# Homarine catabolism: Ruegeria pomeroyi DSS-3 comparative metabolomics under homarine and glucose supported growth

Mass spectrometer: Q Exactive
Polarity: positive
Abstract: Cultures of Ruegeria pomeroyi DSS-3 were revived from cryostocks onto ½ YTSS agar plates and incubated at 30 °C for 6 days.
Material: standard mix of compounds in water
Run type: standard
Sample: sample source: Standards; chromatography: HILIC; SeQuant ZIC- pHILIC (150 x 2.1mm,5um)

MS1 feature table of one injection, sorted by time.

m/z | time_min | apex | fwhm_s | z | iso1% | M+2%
356.1231 | 13.36 | 2.5e4 | 11 | - | - | -
165.0639 | 13.38 | 5.9e4 | 69 | - | - | -
237.0010 | 13.38 | 4.5e4 | 54 | - | - | -
94.5471 | 13.38 | 3.4e4 | 14 | - | - | -
198.0551 | 13.38 | 2.4e4 | 38 | - | - | -
370.1034 | 13.39 | 4.2e4 | 12 | - | - | -
438.0957 | 13.39 | 3.1e4 | 13 | - | - | -
112.0761 | 13.39 | 2.1e4 | 25 | - | - | -
144.9275 | 13.41 | 4.2e4 | 54 | - | - | -
133.0752 | 13.41 | 2.2e4 | 8 | - | - | -
226.7511 | 13.41 | 2.2e4 | 17 | - | - | -
354.1259 | 13.42 | 1.7e5 | 13 | - | - | -
335.0813 | 13.42 | 7.4e4 | 13 | 1 | 21 | -
88.1127 | 13.42 | 5.1e4 | 347 | - | - | -
335.0937 | 13.42 | 4.1e4 | 12 | - | - | -
357.0631 | 13.42 | 2.8e4 | 17 | - | - | -
73.5325 | 13.42 | 2.5e4 | 16 | - | - | -
313.1118 | 13.44 | 1.7e5 | 12 | 1 | 14 | -
376.1079 | 13.45 | 3.2e4 | 10 | - | - | -
167.1067 | 13.45 | 2.5e4 | 16 | - | - | -
256.2273 | 13.45 | 2.1e4 | 13 | - | - | -
113.0601 | 13.47 | 9.0e4 | 18 | - | - | -
103.0394 | 13.47 | 3.7e4 | 13 | - | - | -
355.1277 | 13.47 | 3.3e4 | 12 | - | - | -
111.0669 | 13.47 | 3.1e4 | 7 | - | - | -
117.0549 | 13.49 | 1.6e5 | 20 | - | - | -
127.0728 | 13.49 | 7.5e4 | 15 | - | - | -
141.0004 | 13.49 | 5.7e4 | 7 | - | - | -
71.0499 | 13.49 | 3.6e4 | 23 | - | - | -
241.0189 | 13.49 | 3.4e4 | 49 | - | - | -
84.0450 | 13.49 | 2.1e4 | 54 | - | - | -
199.0415 | 13.50 | 1.3e5 | 86 | - | - | -
149.0809 | 13.50 | 5.6e4 | 17 | - | - | -
96.9578 | 13.50 | 2.9e4 | 64 | - | - | -
158.0812 | 13.50 | 2.8e4 | 24 | - | - | -
164.0336 | 13.50 | 2.3e4 | 28 | - | - | -
437.9967 | 13.52 | 4.0e4 | 60 | - | - | -
60.0816 | 13.52 | 2.6e4 | 136 | - | - | -
103.9561 | 13.52 | 2.4e4 | 31 | - | - | -
186.9441 | 13.53 | 1.2e5 | 58 | - | - | -
226.0214 | 13.53 | 3.4e4 | 8 | - | - | -
227.0181 | 13.53 | 3.1e4 | 58 | - | - | -
222.0574 | 13.53 | 3.0e4 | 52 | - | - | -
212.9861 | 13.53 | 2.8e4 | 23 | - | - | -
215.0878 | 13.53 | 2.2e4 | 23 | - | - | -
184.0374 | 13.53 | 2.1e4 | 55 | - | - | -
122.0065 | 13.55 | 2.7e5 | 90 | 1 | 17 | -
197.0085 | 13.55 | 2.4e5 | 67 | - | - | -
99.0446 | 13.55 | 4.1e4 | 21 | - | - | -
314.0016 | 13.55 | 3.7e4 | 66 | - | - | -
137.1155 | 13.55 | 2.7e4 | 75 | - | - | -
128.9537 | 13.56 | 1.5e5 | 86 | - | - | -
225.0208 | 13.56 | 1.0e5 | 59 | - | - | -
269.0106 | 13.56 | 6.0e4 | 60 | - | - | -
253.9650 | 13.56 | 3.8e4 | 50 | - | - | -
240.9983 | 13.56 | 3.2e4 | 53 | - | - | -
275.0911 | 13.56 | 2.3e4 | 34 | - | - | -
343.1538 | 13.56 | 2.2e4 | 22 | - | - | -
161.9989 | 13.58 | 4.6e4 | 86 | - | - | -
137.9805 | 13.58 | 2.7e4 | 61 | - | - | -
439.9943 | 13.58 | 2.5e4 | 24 | - | - | -
71.0135 | 13.58 | 2.5e4 | 14 | - | - | -
78.9563 | 13.58 | 2.4e4 | 90 | - | - | -
136.9463 | 13.58 | 2.3e4 | 39 | - | - | -
220.9901 | 13.58 | 2.3e4 | 38 | - | - | -
84.0580 | 13.60 | 3.3e4 | 17 | - | - | -
303.9591 | 13.60 | 3.1e4 | 33 | - | - | -
95.0494 | 13.60 | 2.6e4 | 4 | - | - | -
346.9501 | 13.60 | 2.6e4 | 52 | - | - | -
154.1227 | 13.60 | 2.2e4 | 42 | - | - | -
221.0234 | 13.61 | 1.1e5 | 60 | - | - | -
239.9848 | 13.61 | 5.0e4 | 52 | - | - | -
200.0424 | 13.61 | 3.6e4 | 57 | - | - | -
221.9869 | 13.61 | 3.3e4 | 33 | - | - | -
179.9969 | 13.61 | 3.0e4 | 52 | - | - | -
240.0223 | 13.61 | 2.9e4 | 48 | - | - | -
183.0285 | 13.63 | 1.1e5 | 56 | 1 | 13 | -
140.0213 | 13.63 | 6.0e4 | 129 | - | - | -
223.9867 | 13.63 | 5.4e4 | 53 | 1 | 23 | 32
94.5472 | 13.63 | 3.8e4 | 19 | - | - | -
314.9978 | 13.63 | 3.8e4 | 42 | - | - | -
245.9686 | 13.63 | 3.6e4 | 59 | - | - | -
162.9291 | 13.63 | 3.3e4 | 54 | - | - | -
239.0215 | 13.64 | 6.9e4 | 55 | - | - | -
195.9745 | 13.64 | 6.8e4 | 53 | - | - | -
155.9819 | 13.64 | 6.3e4 | 52 | - | - | -
141.0005 | 13.64 | 5.5e4 | 10 | - | - | -
318.1122 | 13.64 | 4.2e4 | 36 | - | - | -
203.9558 | 13.64 | 4.1e4 | 54 | - | - | -
95.0495 | 13.64 | 2.8e4 | 4 | - | - | -
328.9779 | 13.64 | 2.7e4 | 34 | - | - | -
199.1806 | 13.64 | 2.2e4 | 81 | - | - | -
100.1126 | 13.66 | 8.6e4 | 207 | - | - | -
219.9894 | 13.66 | 7.4e4 | 59 | - | - | -
231.9830 | 13.66 | 4.1e4 | 54 | - | - | -
163.0329 | 13.67 | 1.7e5 | 89 | - | - | -
123.1000 | 13.67 | 1.1e5 | 365 | - | - | -
313.0003 | 13.67 | 9.8e4 | 86 | - | - | -
62.9825 | 13.67 | 6.8e4 | 19 | - | - | -
223.0209 | 13.67 | 3.8e4 | 25 | - | - | -
202.9178 | 13.67 | 3.5e4 | 53 | - | - | -
311.9662 | 13.67 | 2.7e4 | 56 | - | - | -
289.9583 | 13.67 | 2.2e4 | 49 | - | - | -
124.0041 | 13.69 | 4.5e4 | 88 | - | - | -
284.9880 | 13.69 | 3.0e4 | 57 | - | - | -
137.9839 | 13.70 | 8.2e4 | 93 | - | - | -
238.9883 | 13.70 | 5.0e4 | 51 | - | - | -
239.9643 | 13.70 | 2.8e4 | 65 | - | - | -
226.9364 | 13.70 | 2.5e4 | 23 | - | - | -
257.9742 | 13.70 | 2.2e4 | 31 | - | - | -
259.0083 | 13.72 | 4.9e4 | 31 | 1 | 26 | -
199.0060 | 13.72 | 3.5e4 | 43 | - | - | -
121.9733 | 13.72 | 2.2e4 | 49 | - | - | -
141.0004 | 13.75 | 5.4e4 | 9 | - | - | -
220.9197 | 13.80 | 2.7e4 | 33 | - | - | -
236.9533 | 13.80 | 2.5e4 | 43 | - | - | -
237.9874 | 13.81 | 1.1e5 | 54 | - | - | -
201.0390 | 13.81 | 4.2e4 | 57 | - | - | -
95.0495 | 13.83 | 2.5e4 | 15 | - | - | -
94.5459 | 13.84 | 4.9e4 | 27 | - | - | -
267.9765 | 13.84 | 3.9e4 | 59 | - | - | -
217.0071 | 13.95 | 3.0e4 | 10 | - | - | -
222.9111 | 13.95 | 2.9e4 | 8 | - | - | -
298.9470 | 13.95 | 2.9e4 | 15 | - | - | -
164.9205 | 13.97 | 3.7e4 | 12 | - | - | -
281.9355 | 13.99 | 4.3e4 | 7 | - | - | -
473.9634 | 13.99 | 2.2e4 | 8 | 1 | 42 | -
282.9697 | 14.00 | 7.7e4 | 9 | 1 | 30 | 36
223.9450 | 14.00 | 7.4e4 | 8 | - | - | -
131.0817 | 14.00 | 2.1e4 | 19 | - | - | -
327.9936 | 14.00 | 2.1e4 | 12 | - | - | -
224.9791 | 14.02 | 1.8e5 | 14 | - | - | -
348.9673 | 14.02 | 4.8e4 | 15 | 1 | 29 | 33
242.9897 | 14.02 | 3.3e4 | 9 | - | - | -
303.9018 | 14.02 | 3.3e4 | 10 | - | - | -
240.9568 | 14.02 | 2.8e4 | 7 | - | - | -
153.0910 | 14.02 | 2.2e4 | 125 | - | - | -
94.5472 | 14.03 | 3.4e4 | 12 | - | - | -
266.0056 | 14.03 | 3.0e4 | 13 | - | - | -
226.9764 | 14.03 | 3.0e4 | 15 | - | - | -
406.9160 | 14.03 | 2.5e4 | 14 | - | - | -
322.9465 | 14.06 | 1.2e5 | 34 | - | - | -
442.8835 | 14.06 | 4.3e4 | 10 | - | - | -
262.8880 | 14.06 | 3.3e4 | 19 | - | - | -
324.9433 | 14.06 | 2.7e4 | 33 | - | - | -
114.5587 | 14.08 | 9.2e4 | 369 | - | - | -
401.8694 | 14.08 | 4.3e4 | 30 | - | - | -
603.8464 | 14.08 | 2.2e4 | 6 | - | - | -
317.9911 | 14.09 | 1.4e5 | 28 | - | - | -
396.9140 | 14.09 | 1.2e5 | 28 | - | - | -
384.9342 | 14.09 | 6.2e4 | 35 | - | - | -
183.9652 | 14.09 | 4.1e4 | 29 | - | - | -
461.9278 | 14.09 | 3.2e4 | 9 | - | - | -
257.9324 | 14.09 | 3.2e4 | 28 | - | - | -
338.9236 | 14.09 | 2.7e4 | 35 | - | - | -
142.1228 | 14.11 | 2.6e4 | 26 | - | - | -
179.0098 | 14.11 | 2.5e4 | 33 | - | - | -
277.9653 | 14.11 | 2.2e4 | 27 | - | - | -
319.9880 | 14.13 | 3.5e4 | 26 | - | - | -
516.8505 | 14.13 | 2.9e4 | 26 | - | - | -
95.0496 | 14.14 | 2.9e4 | 10 | - | - | -
511.8952 | 14.14 | 2.5e4 | 26 | - | - | -
268.9925 | 14.14 | 2.3e4 | 20 | - | - | -
470.8817 | 14.16 | 1.1e5 | 26 | - | - | -
137.9832 | 14.16 | 9.3e4 | 7 | - | - | -
350.9320 | 14.16 | 5.0e4 | 25 | - | - | -
466.9262 | 14.16 | 3.0e4 | 20 | - | - | -
363.0156 | 14.17 | 3.4e4 | 20 | - | - | -
278.9614 | 14.17 | 2.8e4 | 29 | - | - | -
109.1016 | 14.17 | 2.5e4 | 64 | - | - | -
248.0219 | 14.19 | 1.0e5 | 22 | - | - | -
127.0729 | 14.19 | 6.8e4 | 131 | - | - | -
494.8686 | 14.19 | 5.9e4 | 23 | 1 | 23 | -
397.9146 | 14.19 | 2.3e4 | 24 | - | - | -
210.1232 | 14.20 | 6.4e4 | 23 | 2 | 21 | -
700.8689 | 14.20 | 4.8e4 | 19 | - | - | -
366.9095 | 14.20 | 4.0e4 | 19 | - | - | -
596.8968 | 14.20 | 2.3e4 | 18 | - | - | -
465.9260 | 14.22 | 1.9e5 | 22 | - | - | -
391.9584 | 14.22 | 1.9e5 | 25 | 1 | 15 | 24
580.9199 | 14.22 | 6.9e4 | 20 | - | - | -
262.0343 | 14.22 | 6.8e4 | 30 | - | - | -
102.1282 | 14.22 | 6.3e4 | 376 | - | - | -
252.9770 | 14.22 | 6.0e4 | 25 | - | - | -
292.9420 | 14.22 | 4.3e4 | 27 | - | - | -
367.9710 | 14.22 | 2.9e4 | 22 | - | - | -
482.9651 | 14.22 | 2.8e4 | 14 | - | - | -
593.0029 | 14.22 | 2.8e4 | 15 | - | - | -
697.9100 | 14.22 | 2.3e4 | 19 | - | - | -
97.0653 | 14.22 | 2.2e4 | 87 | - | - | -
133.0279 | 14.23 | 2.7e5 | 22 | - | - | -
195.0252 | 14.23 | 4.9e4 | 13 | - | - | -
478.0095 | 14.23 | 3.1e4 | 13 | - | - | -
230.9952 | 14.23 | 3.0e4 | 18 | - | - | -
471.8821 | 14.23 | 2.7e4 | 22 | - | - | -
407.9358 | 14.23 | 2.7e4 | 24 | - | - | -
422.8978 | 14.23 | 2.5e4 | 29 | - | - | -
336.3260 | 14.23 | 2.1e4 | 108 | - | - | -
260.0013 | 14.25 | 1.7e5 | 33 | - | - | -
467.9223 | 14.25 | 6.7e4 | 21 | - | - | -
